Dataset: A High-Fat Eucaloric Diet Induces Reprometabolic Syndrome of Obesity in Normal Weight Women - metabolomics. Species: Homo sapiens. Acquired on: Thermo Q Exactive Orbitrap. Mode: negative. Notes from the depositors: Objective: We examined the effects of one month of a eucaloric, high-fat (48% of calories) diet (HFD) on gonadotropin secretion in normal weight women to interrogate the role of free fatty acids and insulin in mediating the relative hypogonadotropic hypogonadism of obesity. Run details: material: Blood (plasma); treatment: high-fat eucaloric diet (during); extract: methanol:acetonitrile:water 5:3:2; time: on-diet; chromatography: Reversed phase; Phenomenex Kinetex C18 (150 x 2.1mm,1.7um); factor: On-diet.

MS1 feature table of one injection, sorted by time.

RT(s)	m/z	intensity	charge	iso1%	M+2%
151	94.040	3.0e5	-	-	-
151	119.060	2.8e5	-	-	-
151	155.035	2.3e5	-	-	-
151	81.044	2.2e5	-	-	-
151	164.082	2.2e5	-	-	-
151	117.019	2.1e5	-	-	-
151	115.014	1.9e5	-	-	-
151	271.228	1.8e5	-	-	-
151	131.043	1.8e5	-	-	-
151	465.359	1.7e5	-	-	-
151	492.283	1.6e5	1	37	-
151	93.044	1.6e5	-	-	-
151	517.390	1.3e5	-	-	-
151	387.294	1.1e5	-	-	-
151	152.082	1.1e5	-	-	-
151	137.054	9.7e4	-	-	-
151	431.318	9.5e4	-	-	-
151	441.359	9.2e4	-	-	-
151	97.003	9.1e4	-	-	-
151	178.073	7.6e4	-	-	-
151	94.028	7.2e4	-	-	-
151	141.066	6.9e4	-	-	-
151	115.919	6.5e4	-	-	-
151	701.539	6.3e4	-	-	-
151	218.068	6.1e4	-	-	-
152	685.491	4.3e5	1	61	-
152	373.206	1.4e5	-	-	-
152	359.221	1.2e5	-	-	-
152	389.330	1.2e5	-	-	-
152	437.328	1.1e5	-	-	-
152	451.344	8.3e4	-	-	-
152	203.104	5.5e4	-	-	-
152	323.223	2.7e5	1	22	-
152	345.205	2.6e5	-	-	-
153	657.529	2.0e5	-	-	-
153	735.507	1.9e5	-	-	-
153	395.220	1.4e5	-	-	-
153	215.094	8.3e4	-	-	-
153	489.359	7.9e4	-	-	-
153	281.127	7.7e4	-	-	-
153	250.085	7.6e4	-	-	-
153	307.143	7.5e4	-	-	-
153	267.100	7.2e4	-	-	-
153	171.102	2.3e5	-	-	-
153	239.202	2.6e5	-	-	-
153	170.072	1.4e5	-	-	-
153	226.110	1.3e5	-	-	-
153	305.127	1.1e5	-	-	-
153	199.098	9.8e4	-	-	-
153	292.132	8.9e4	-	-	-
153	217.073	8.5e4	-	-	-
153	236.094	8.5e4	-	-	-
153	151.070	8.0e4	-	-	-
153	347.263	7.8e4	-	-	-
153	245.116	6.9e4	-	-	-
153	137.082	6.8e4	-	-	-
153	298.157	4.4e4	-	-	-
154	134.059	2.5e5	-	-	-
154	174.066	2.1e5	-	-	-
154	240.100	2.0e5	-	-	-
154	278.116	1.5e5	-	-	-
154	176.082	1.5e5	-	-	-
154	131.060	1.3e5	-	-	-
154	137.071	1.0e5	-	-	-
154	214.092	8.6e4	-	-	-
154	258.100	7.3e4	-	-	-
154	147.055	6.8e4	-	-	-
154	235.074	6.6e4	-	-	-
154	362.286	5.2e4	-	-	-
154	126.030	5.0e4	-	-	-
154	285.244	7.8e4	-	-	-
154	208.063	5.5e4	-	-	-
154	375.262	5.2e4	-	-	-
154	527.200	4.6e4	-	-	-
154	313.239	1.7e5	-	-	-
154	375.319	1.2e5	-	-	-
154	157.086	1.0e5	-	-	-
154	129.975	9.4e4	-	-	-
154	102.955	6.9e4	-	-	-
154	491.375	5.7e4	-	-	-
155	389.336	2.1e5	-	-	-
155	443.317	1.8e5	-	-	-
155	392.320	8.2e4	-	-	-
155	375.274	8.0e4	-	-	-
155	283.228	8.0e4	-	-	-
155	615.361	7.4e4	-	-	-
155	472.260	6.9e4	-	-	-
155	414.305	6.0e4	-	-	-
155	269.249	5.9e4	-	-	-
155	831.677	5.5e4	-	-	-
155	467.374	5.1e4	-	-	-
155	93.824	5.0e4	-	-	-
155	163.098	8.3e4	-	-	-
155	217.084	8.1e4	-	-	-
155	185.046	7.1e4	-	-	-
155	844.608	6.9e4	-	-	-
155	421.300	6.9e4	-	-	-
155	389.283	1.8e5	-	-	-
155	267.112	7.9e4	-	-	-
155	853.580	7.5e4	-	-	-
155	672.353	7.1e4	-	-	-
155	343.267	6.0e4	-	-	-
155	419.317	5.9e4	-	-	-
155	373.278	5.6e4	-	-	-
155	613.385	5.1e4	-	-	-
156	265.218	1.2e5	-	-	-
156	819.595	8.6e4	-	-	-
156	451.292	6.6e4	-	-	-
157	238.110	6.0e4	-	-	-
157	184.915	6.2e4	-	-	-
157	633.529	2.8e5	1	44	-
157	711.507	1.4e5	-	-	-
157	371.220	1.3e5	-	-	-
157	844.606	6.9e4	-	-	-
157	755.580	6.9e4	-	-	-
157	353.343	6.5e4	-	-	-
157	613.330	5.9e4	-	-	-
157	103.039	5.5e4	-	-	-
157	142.019	5.0e4	-	-	-
157	87.019	4.1e4	-	-	-
157	153.030	3.6e4	-	-	-
158	282.252	3.7e4	-	-	-
158	94.979	6.3e4	-	-	-
158	169.061	5.5e4	-	-	-
158	295.189	3.3e5	-	-	-
158	635.475	3.1e5	1	45	-
158	273.207	2.4e5	-	-	-
158	309.205	1.9e5	-	-	-
158	323.190	1.8e5	-	-	-
158	116.924	1.0e5	-	-	-
159	474.388	5.2e4	-	-	-
159	311.296	2.2e5	1	27	-
160	155.045	4.1e4	-	-	-
160	299.223	4.3e5	1	21	-
160	321.205	3.5e5	1	24	-
160	661.491	3.1e5	1	64	-
160	349.206	1.8e5	-	-	-
160	335.221	1.7e5	-	-	-
160	465.308	6.7e4	-	-	-
160	337.312	6.1e4	-	-	-
160	174.886	6.0e4	-	-	-
160	313.239	5.2e4	-	-	-
161	297.244	2.5e5	1	23	-
161	239.060	2.1e5	-	-	-
161	389.330	1.4e5	-	-	-
161	389.344	9.4e4	-	-	-
161	375.314	8.6e4	-	-	-
161	439.343	8.5e4	-	-	-
161	158.035	9.7e4	-	-	-
161	244.084	7.5e4	-	-	-
161	819.595	6.3e4	-	-	-
162	116.923	1.5e5	-	-	-
162	80.024	4.2e5	-	-	-
162	133.059	3.6e5	-	-	-
162	94.040	2.9e5	-	-	-
162	178.061	2.1e5	-	-	-
162	175.098	1.9e5	-	-	-
162	242.116	1.6e5	-	-	-
162	67.726	1.5e5	-	-	-
162	199.081	1.4e5	-	-	-
162	190.062	1.1e5	-	-	-
162	176.046	1.1e5	-	-	-
162	197.058	1.1e5	-	-	-
162	268.132	1.1e5	-	-	-
162	215.093	1.1e5	-	-	-
162	201.097	1.1e5	-	-	-
162	213.078	9.3e4	-	-	-
162	207.088	9.0e4	-	-	-
162	148.087	8.8e4	-	-	-
162	307.143	8.8e4	-	-	-
162	108.046	8.5e4	-	-	-
162	227.069	8.5e4	-	-	-
162	160.087	8.5e4	-	-	-
162	137.054	8.0e4	-	-	-
162	258.100	8.0e4	-	-	-
162	340.204	7.7e4	-	-	-
162	77.013	7.3e4	-	-	-
162	269.116	7.2e4	-	-	-
162	147.075	6.6e4	-	-	-
162	180.077	1.5e5	-	-	-
163	67.726	3.3e5	-	-	-
163	315.210	3.2e5	-	-	-
163	753.626	3.2e5	1	52	-
163	136.890	3.0e5	-	-	-
163	392.284	3.0e5	-	-	-
163	337.192	2.5e5	-	-	-
163	280.220	2.4e5	-	-	-
163	509.362	2.4e5	1	39	43
163	614.359	2.2e5	1	29	-
163	536.381	1.7e5	-	-	-
163	831.603	1.5e5	1	60	-
163	67.838	1.4e5	-	-	-
163	441.341	1.3e5	-	-	-
163	339.254	1.1e5	-	-	-
163	135.894	1.0e5	-	-	-
163	421.333	1.0e5	-	-	-
163	379.159	2.9e5	-	-	-
163	392.310	2.6e5	-	-	-
163	117.044	2.1e5	-	-	-
163	419.152	2.0e5	-	-	-
